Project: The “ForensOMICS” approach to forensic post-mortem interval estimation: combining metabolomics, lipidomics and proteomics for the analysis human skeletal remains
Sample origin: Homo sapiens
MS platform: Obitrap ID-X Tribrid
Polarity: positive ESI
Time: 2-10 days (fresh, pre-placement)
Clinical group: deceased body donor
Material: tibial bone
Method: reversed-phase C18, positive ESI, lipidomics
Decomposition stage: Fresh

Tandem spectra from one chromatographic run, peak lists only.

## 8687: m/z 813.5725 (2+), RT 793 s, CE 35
strong (>30%): 177.1120 813.5720 221.1383 173.4559 341.3423 147.3551
medium (5-30%): 173.4655 175.0965 916.5724 1433.0033 147.3756 1389.9779 147.3651 1345.9489 805.5579 1004.6194 199.1247 1256.8925 147.3444 177.1046 283.1745 207.6385 1136.7025 147.3355 397.2418 229.6520 1434.6016 987.5928

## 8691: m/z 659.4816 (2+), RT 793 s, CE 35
strong (>30%): 133.0857 177.1120 173.4640 173.4544
medium (5-30%): 221.1385 117.0907 341.3416 385.3679 828.5154 1037.7827 1036.7657 1081.8014 1080.8016 353.2167 516.3113 961.6053 1158.4779 993.7343 785.4907 767.4631 696.4340 134.0892 1124.8223 541.9905 243.1509 229.6516 265.1647 327.2023

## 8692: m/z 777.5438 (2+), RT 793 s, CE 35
strong (>30%): 173.4614 133.0858 177.1121
medium (5-30%): 221.1385 309.1906 357.3363 769.5308 175.0964 1272.9088 313.3114 265.1646 397.2456 1229.8716 1076.6470 393.1844 926.3206 1049.6486 1348.6554 647.3610 212.6713 269.6799 472.5292 391.3760 399.8097 296.4096 167.4820 135.4296

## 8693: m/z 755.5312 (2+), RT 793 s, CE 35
strong (>30%): 133.0858 173.4605 177.1121
medium (5-30%): 221.1382 755.5297 313.3101 357.3374 309.1913 1137.6980 199.1248 747.5204 1228.8793 283.1750 1097.7821 916.5823 1185.8505 155.0988 353.2163 587.2380 1410.2699 1273.9041 161.1174 239.1482 305.0081 230.9403 151.7017 191.8506 131.0704

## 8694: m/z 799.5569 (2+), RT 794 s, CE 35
strong (>30%): 133.0857 173.4597 177.1120 221.1383 799.5564
medium (5-30%): 147.3548 147.3646 397.2444 147.3440 199.1250 313.3111 147.3744 1185.8459 251.6654 823.6044 1036.6989 353.2154 161.1169 175.0961 147.3357 164.4269 712.0510 508.7582 184.7972 274.4420 309.1907 161.5812 134.7818

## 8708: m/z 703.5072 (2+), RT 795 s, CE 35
strong (>30%): 133.0857 173.4566 177.1119 173.4661
medium (5-30%): 1228.2120 327.2018 283.1749 568.9562 646.4790 262.1991 301.1690 370.3983 767.4666 1138.4146 335.8296 338.8401 175.0963 223.7389 221.1383 136.7167 152.2987 131.0706 145.2889 134.2790 136.2352

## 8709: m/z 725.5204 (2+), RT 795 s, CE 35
strong (>30%): 133.0858 173.4628 177.1121 221.1388
medium (5-30%): 173.4536 717.5089 341.3416 725.5229 229.6521 265.1646 681.3958 1169.8593 1213.8741 268.5767 199.1250 385.3681 268.9704 228.0103 190.1545 258.0362 146.0933 128.1626 129.1079 125.9796

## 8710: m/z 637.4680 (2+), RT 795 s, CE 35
strong (>30%): 133.0858 173.4559 177.1121 173.4654
medium (5-30%): 221.1386 341.3423 117.0909 828.5147 872.5413 629.4583 948.7208 600.6047 1220.8466 599.6817 353.2188 131.0700 385.3695 985.0989 221.6408 394.5956 226.3300 300.5953 316.1660 145.1366 145.4449 140.8991 159.8959 141.1092

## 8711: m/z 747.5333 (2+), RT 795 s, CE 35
strong (>30%): 133.0857 173.4619 177.1119
medium (5-30%): 221.1382 747.5344 341.3428 173.4527 353.2179 916.5613 739.5228 1048.6455 251.8352 536.2005 534.6854 369.8495 309.1903 497.9567 176.1395 159.7213 136.1322

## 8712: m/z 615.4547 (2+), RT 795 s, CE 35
strong (>30%): 173.4620 133.0857
medium (5-30%): 221.1385 177.1123 607.4408 1037.7737 507.1880 992.7439 985.1938 586.6344 462.3225 155.0990 218.3045 382.9560 131.0700 258.6875 183.1222 160.3645 151.8540 170.0270 138.2443 141.6199 160.3503 139.4159 121.5336 123.9259

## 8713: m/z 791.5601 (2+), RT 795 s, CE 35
strong (>30%): 133.0857 177.1121 173.4642 147.3586 173.4551
medium (5-30%): 221.1381 147.3492 147.3692 442.5498 1256.8933 341.3426 1180.7346 1129.3115 894.3286 1305.8009 147.3782 485.5261 280.3545 175.0962 147.3397 366.0231 152.8376 173.4708 172.7665 134.1517 145.3715 152.3685

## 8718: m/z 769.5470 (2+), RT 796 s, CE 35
strong (>30%): 133.0858 177.1120 173.4566
medium (5-30%): 221.1384 341.3422 173.4657 385.3680 199.1249 243.1512 916.5690 987.5960 397.2442 1048.6525 1005.6270 309.1912 353.2170 769.5469 1300.9259 327.2003 1301.9398 283.1743 1004.6179 298.6297 297.3146 1169.8394 304.9855 323.0034 226.9964

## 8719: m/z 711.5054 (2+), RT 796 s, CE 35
strong (>30%): 133.0858 177.1120 173.4596
medium (5-30%): 221.1382 703.4939 147.3549 199.1251 313.3099 309.1902 357.3359 147.3643 397.2451 1185.8502 1096.7916 1140.8158 711.5044 147.3744 964.7132 1229.8715 591.3676 1097.7920 131.0704 243.1509 147.3449 758.0391 265.1644 500.3094 1091.1356

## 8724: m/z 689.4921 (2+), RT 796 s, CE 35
strong (>30%): 133.0857 177.1120
medium (5-30%): 173.4569 221.1382 357.3369 199.1251 1141.8146 353.2176 313.3091 397.2429 243.1516 1096.7887 681.4811 1053.7684 265.1647 131.0700 221.6403 441.2706 1009.7440 173.4660 1004.6221 899.5436 1008.7331 1097.7996 283.1754 269.2839
weak (<5%): 916.5698 1229.8846

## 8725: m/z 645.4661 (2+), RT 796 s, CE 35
strong (>30%): 133.0857 177.1120
medium (5-30%): 173.4587 221.1383 199.1252 117.0908 313.3096 637.4540 357.3364 147.3596 1008.7386 1052.7604 740.4652 309.1903 1009.7439 175.0961 459.2803 283.1749 1140.8114 243.1516 134.0892 353.2172 1053.7634 828.5149 131.0701 767.4596 636.9539 265.1645

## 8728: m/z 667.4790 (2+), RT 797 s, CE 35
strong (>30%): 133.0857 173.4581 177.1120
medium (5-30%): 221.1383 313.3100 199.1251 357.3364 667.4766 659.4676 1053.7738 353.2166 960.5941 872.5421 767.4661 131.0702 828.5162 1052.7587 1097.8004 641.2556 309.1914 243.1512 269.2839 1185.8541 418.0907 207.6387 917.5695 1254.4347 873.5356

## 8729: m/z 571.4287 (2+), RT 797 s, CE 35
strong (>30%): 133.0857 173.4570 177.1120
medium (5-30%): 221.1382 199.1252 554.4357 243.1514 740.4617 696.4366 117.0908 679.4095 948.7208 173.4661 428.2622 134.0892 547.3333 784.4930 155.0989 635.3853 385.3687 371.2295 372.2353 175.0965 1132.5234 228.3752 341.3413 399.0419 356.8711

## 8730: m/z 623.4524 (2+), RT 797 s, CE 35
strong (>30%): 133.0858 177.1120 173.4618 221.1383
medium (5-30%): 117.0909 740.4657 313.3093 199.1254 353.2167 134.0892 1009.7422 784.4899 283.1749 131.0700 876.6663 920.6880 357.3355 723.4405 872.5383 178.1157 175.0960 309.1907 916.5624 1052.7729 828.5067 251.6641 280.8236 243.1511

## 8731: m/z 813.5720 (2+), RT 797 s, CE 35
strong (>30%): 173.4576 177.1120 813.5710 221.1384 341.3420 199.1250
medium (5-30%): 385.3692 805.5559 265.1642 353.2174 251.6646 1256.8978 1345.9500 1136.7061 1614.0116 960.5956 397.2433 1248.4995 258.9879 1225.9447 678.9220 1234.5157 471.4081 414.6707 326.2140 215.2919 163.9764 149.9962

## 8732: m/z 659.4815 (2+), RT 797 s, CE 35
strong (>30%): 133.0858 173.4563 177.1119 147.3579
medium (5-30%): 173.4656 199.1253 117.0907 221.1383 147.3773 147.3664 147.3473 1081.8016 1037.7714 309.1891 147.3372 225.6552 308.3117 208.5495 166.3536 161.0983 145.1871 145.8117 166.8728 150.2623 117.6885 147.3863

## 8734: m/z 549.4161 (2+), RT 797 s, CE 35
strong (>30%): 133.0857 173.4572 177.1121
medium (5-30%): 173.4665 221.1382 406.2493 591.3591 199.1249 243.1510 348.3400 117.0908 635.3802 267.6764 487.4900 591.7874 353.2141 524.6409 203.4235 214.7636 239.8906 453.8102 221.9314 169.9191 151.1601 140.3456 110.7321
weak (<5%): 105.2590

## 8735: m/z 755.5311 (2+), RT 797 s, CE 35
strong (>30%): 133.0857 173.4623 177.1120 221.1382
medium (5-30%): 755.5312 313.3101 747.5192 1273.8973 131.0701 199.1253 309.1914 1229.8683 173.4530 1272.8940 1316.9117 251.6651 161.1171 960.5943 155.0987 747.0173 961.5809 357.3375 1475.8479 134.0891 175.0963 496.9962 1048.6448 1185.8521

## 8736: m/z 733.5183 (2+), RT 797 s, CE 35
strong (>30%): 133.0858 177.1120 173.4561 221.1382
medium (5-30%): 357.3377 313.3092 173.4655 1228.8647 309.1904 960.5891 1092.6708 353.2172 1097.7880 794.0384 199.1255 1229.8781 134.0889 265.1649 725.5071 405.9069 155.0987 1258.6189 175.0966 502.1034 872.5457 337.6356 548.3381 189.1711

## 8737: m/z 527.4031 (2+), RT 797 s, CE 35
strong (>30%): 133.0857 173.4582 177.1119
medium (5-30%): 221.1385 510.4082 328.2047 199.1250 384.2358 384.7385 327.2015 547.3332 799.7315 795.5115 134.0891 385.4504 247.0823 572.7847 182.3490 201.3467 165.1444 168.3626 218.9413 128.8265 102.0670 102.5649

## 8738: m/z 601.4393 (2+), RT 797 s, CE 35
strong (>30%): 133.0857 173.4609 177.1120 221.1385
medium (5-30%): 199.1254 131.0701 117.0907 828.5151 265.1655 1122.4806 313.3098 270.6032 355.2324 652.4116 226.6325 178.1158 175.0965 379.9565 550.3015 159.4346 168.6538 152.2544 130.7064 136.8707
weak (<5%): 111.6562

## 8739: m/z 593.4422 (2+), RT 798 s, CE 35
strong (>30%): 133.0857 177.1120
medium (5-30%): 221.1382 173.4641 147.3568 173.4545 134.0892 585.4296 385.3688 239.1481 147.3465 117.0909 697.4398 309.1911 379.9645 993.7461 124.0809 147.3667 147.3759 595.3514 283.1757 905.6959 199.1246 872.5165 519.1592 461.0649 147.3369 221.6408

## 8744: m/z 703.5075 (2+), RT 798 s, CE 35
strong (>30%): 133.0857 177.1120 173.4553
medium (5-30%): 173.4650 221.1384 341.3412 916.5704 353.2166 134.0891 1081.8035 828.5123 199.1251 243.1511 342.3444 265.1646 251.6652 632.4373 679.4123 1168.8524 131.0700 570.0865 385.3679 378.0139 265.6653 703.5081 397.2427 221.6411 166.4772

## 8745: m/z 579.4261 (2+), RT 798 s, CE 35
strong (>30%): 133.0857 177.1121 173.4613 221.1381
medium (5-30%): 147.3619 117.0907 147.3523 173.4522 679.4102 450.2744 199.1248 357.3368 313.3092 635.3875 353.2175 147.3816 920.6926 229.6514 147.3406 134.0892 239.1490 1008.7223 571.4185 475.4160 333.3201 124.0802 675.7338 147.3331

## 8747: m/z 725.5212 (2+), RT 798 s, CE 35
strong (>30%): 133.0858 173.4569 177.1120
medium (5-30%): 221.1383 199.1252 341.3416 173.4665 916.5712 784.4922 960.5933 828.5135 385.3686 1256.9026 717.0103 175.0964 725.5175 353.2165 397.2449 219.1227 1008.2589 873.5494 134.0891 131.0700 518.5083 372.9584 1210.8936 1213.8729 283.1746

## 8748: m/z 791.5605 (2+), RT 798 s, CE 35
strong (>30%): 173.4599 133.0858 177.1121
medium (5-30%): 221.1384 341.3414 1389.9650 309.1903 1212.8689 1169.8605 1300.9238 385.3669 912.6938 265.1648 350.3076 960.6000 470.5107 783.5577 515.0901 199.1249 766.5900 447.5108 303.2542 302.7159 247.7719 189.6036 163.7508 245.1422 177.1042

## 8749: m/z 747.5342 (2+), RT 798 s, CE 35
strong (>30%): 133.0857 173.4623 177.1119
medium (5-30%): 221.1387 173.4530 309.1912 341.3416 747.5381 739.0177 872.5416 199.1245 297.3149 353.2165 161.1166 739.5239 283.1754 131.0699 385.3680 1048.6433 1212.8787 916.5649 1301.9329 243.1522 175.0965 855.5159 943.5652 960.5995 1080.7987

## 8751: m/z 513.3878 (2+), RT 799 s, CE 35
strong (>30%): 133.0858 177.1120 173.4568
medium (5-30%): 221.1385 384.2362 147.3588 327.2010 328.2047 635.3866 496.3916 199.1253 147.3480 147.3685 547.3364 243.1502 173.4660 283.1742 696.4387 608.3819 998.2130 503.3056 147.3778 134.0891 749.5064 313.3107 384.7383 803.1301 867.4065

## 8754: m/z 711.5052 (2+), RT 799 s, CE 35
strong (>30%): 133.0858 173.4593 177.1121
medium (5-30%): 221.1385 309.1909 711.5052 313.3102 199.1253 702.9918 1140.8148 155.0990 1185.8517 357.3365 1004.6153 916.5666 131.0701 355.0709 265.1652 1228.8674 283.1756 397.2445 784.4906 828.5093 146.0938 702.2755 993.9541 175.0961 703.4916

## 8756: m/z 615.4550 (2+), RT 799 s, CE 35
strong (>30%): 133.0858 173.4635 177.1121 221.1383
medium (5-30%): 173.4541 341.3423 784.4854 740.4688 904.6956 199.1252 117.0909 1081.8132 723.4447 992.7545 696.4341 598.4611 757.9789 131.0702 679.4112 283.1757 239.8846 280.9100 265.1655 243.1525 309.1910 397.2465 286.6475 443.7135

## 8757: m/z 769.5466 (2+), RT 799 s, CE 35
strong (>30%): 133.0858 177.1121
medium (5-30%): 221.1382 769.5467 173.4566 147.3568 341.3419 761.5334 353.2175 1256.9049 309.1918 1300.9280 355.7930 385.3687 1257.9088 175.0963 297.3156 283.1760 265.1637 199.1251 1212.8748 1004.6170 173.4657 943.5639 397.2445 872.5421 147.3674 1137.6952

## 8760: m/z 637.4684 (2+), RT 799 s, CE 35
strong (>30%): 133.0858 173.4581 177.1121 221.1384
medium (5-30%): 199.1251 117.0909 1037.7753 341.3427 740.4642 385.3694 872.5385 353.2172 917.5718 243.1519 629.4583 494.8031 767.4625 265.1645 1036.7660 1125.8298 309.1898 131.0701 784.4975 207.6385 494.3035 124.0804 230.1534 768.4660

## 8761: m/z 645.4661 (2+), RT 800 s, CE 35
strong (>30%): 133.0857 173.4570 177.1120 221.1382
medium (5-30%): 117.0907 173.4665 199.1257 313.3101 207.6380 357.3365 134.0889 828.5161 265.1643 636.9485 353.2177 229.6516 1004.6125 273.6760 724.4387 350.7805 555.5212 784.4915 1209.4106 460.2844 810.6014 397.2434 591.7658 175.0967

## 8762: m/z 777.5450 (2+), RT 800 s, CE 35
strong (>30%): 133.0857 173.4583 177.1120
medium (5-30%): 221.1384 313.3101 1048.6433 1361.9449 199.1253 769.5322 243.1522 131.0703 1004.6132 1097.7988 265.1647 175.0967 1005.6159 1140.8142 1136.7010 310.1932 437.8755 769.0374 357.3364 1316.9261 1030.0267 229.6519 295.6918 309.1910 513.2583

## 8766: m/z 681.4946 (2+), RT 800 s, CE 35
strong (>30%): 133.0858 173.4567 177.1121
medium (5-30%): 173.4659 221.1387 723.4411 992.7446 341.3411 586.0618 987.5931 781.3055 275.8842 199.1248 184.1614 558.5783 278.6223 529.4445 151.8228 261.7994 191.6301 131.0702 150.0294 155.0994 152.6676 152.1625 122.3061 124.5267

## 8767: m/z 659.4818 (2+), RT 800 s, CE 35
strong (>30%): 173.4612 133.0857 177.1120 221.1384
medium (5-30%): 199.1253 173.4524 341.3421 385.3690 993.7529 117.0910 353.2157 916.5623 784.4943 309.1915 889.6971 445.2901 1006.5693 243.1511 134.0893 350.6051 171.0517 124.0805 300.8970 484.1032 318.4261 283.1743 457.1660 204.9488

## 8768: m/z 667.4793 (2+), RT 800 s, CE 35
strong (>30%): 173.4582 133.0857 177.1120
medium (5-30%): 221.1384 313.3101 784.4852 131.0704 355.2357 1097.7957 441.2754 964.7098 373.3801 289.6136 392.0337 272.5725 870.7304 199.1255 335.6219 239.3051 202.7616 180.6371 147.9399 122.6579 120.8380 136.6226
weak (<5%): 143.1550 119.4335 123.0648

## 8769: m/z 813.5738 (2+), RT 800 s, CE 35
strong (>30%): 173.4564 177.1119 173.4660
medium (5-30%): 813.5696 385.3677 175.0963 1448.5286 221.1388 384.4284 996.5840 147.2101 991.0149 177.2234 571.7260 214.3720 283.4598 211.6438 159.1775 143.7962 161.5738

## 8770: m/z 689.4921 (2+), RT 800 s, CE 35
strong (>30%): 133.0857 173.4594 177.1120
medium (5-30%): 147.3578 221.1386 147.3472 147.3674 1246.1667 1184.8445 1263.1311 303.1779 964.7040 199.1251 1054.4497 767.4661 313.3101 553.0087 1141.8192 775.8876 235.0251 131.0702 147.3776 470.1033 341.6935 326.0649 406.8722 147.3282 775.9814

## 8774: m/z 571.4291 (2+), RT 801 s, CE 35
strong (>30%): 133.0857 173.4567 177.1120
medium (5-30%): 221.1380 199.1251 173.4657 679.4095 428.2624 696.4374 372.2322 371.2271 353.2143 905.6938 745.3267 243.1515 554.4355 597.4910 784.4951 385.3681 597.4358 652.4135 621.5309 593.2766 637.5780 468.8194 265.1662 223.5431 283.1746

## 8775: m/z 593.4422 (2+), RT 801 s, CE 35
strong (>30%): 133.0857 173.4596 177.1120
medium (5-30%): 221.1381 199.1254 341.3410 265.1643 353.2186 948.7189 221.6405 450.2757 784.4855 385.3683 679.4098 342.3454 117.0906 723.4352 397.2420 131.0704 309.1915 175.0961 527.8804 635.3875 591.3574 858.5981 251.6640 441.2689 239.1493

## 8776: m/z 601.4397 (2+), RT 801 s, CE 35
strong (>30%): 133.0857
medium (5-30%): 173.4557 177.1120 147.3532 173.4648 696.4368 221.1384 117.0909 199.1250 147.3624 313.3093 1057.8831 357.3374 1052.7673 416.2593 265.1646 134.0889 147.3334 415.2541 748.8569 178.9072 147.3729 147.3429 506.5343 253.1310 243.1521 173.1472 166.2818

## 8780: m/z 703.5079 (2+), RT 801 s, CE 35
strong (>30%): 133.0857 173.4570 177.1121 221.1384
medium (5-30%): 199.1251 173.4665 341.3422 243.1514 1169.8597 960.5972 1124.8251 916.5657 353.2172 1168.8488 872.5373 385.3697 993.7407 695.4966 161.1174 1004.6229 1080.7950 131.0700 229.6516 694.9941 309.1907 723.4402 624.1912 873.5502

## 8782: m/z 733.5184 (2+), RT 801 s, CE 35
strong (>30%): 133.0858 177.1121 173.4600
medium (5-30%): 221.1381 313.3104 199.1250 725.5048 357.3370 960.5932 221.6396 131.0703 1004.6144 229.6517 353.2172 283.1752 1185.8499 1141.8218 309.1910 155.0990 1316.9088 1228.8682 243.1516 1273.8986 1097.7958 1137.7072 161.1167 1093.6837 397.2428

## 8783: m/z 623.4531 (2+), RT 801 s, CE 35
strong (>30%): 133.0858 177.1120 173.4610 221.1383
medium (5-30%): 147.3551 265.1644 199.1254 313.3099 357.3365 117.0909 964.7152 1008.7419 199.6266 784.4908 147.3649 811.4851 283.1751 828.5134 243.1514 1009.7408 916.5695 696.4375 1052.7511 147.3744 1053.7672 723.4355 175.0964 615.4391

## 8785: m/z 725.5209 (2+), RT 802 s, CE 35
strong (>30%): 133.0857 173.4574 177.1120
medium (5-30%): 221.1382 341.3417 131.0700 725.5219 283.1747 1124.8077 199.1251 309.1903 784.4878 355.7921 1213.8810 342.3460 1004.6214 1257.9036 327.2015 134.0890 794.4059 666.7746 1005.6252 265.1634 385.3672 353.2162 1081.8060 961.5943
weak (<5%): 339.6784

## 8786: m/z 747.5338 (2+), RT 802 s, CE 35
strong (>30%): 133.0858 173.4591 177.1121 221.1383
medium (5-30%): 341.3424 229.6514 353.2171 175.0965 265.1642 1036.7736 385.3683 960.5930 747.5327 1125.8196 872.5444 397.2441 1257.9088 178.1153 309.1912 1169.8512 1048.6445 739.5212 1136.6954 131.0702 884.5715 251.6650 1256.8906 547.3344
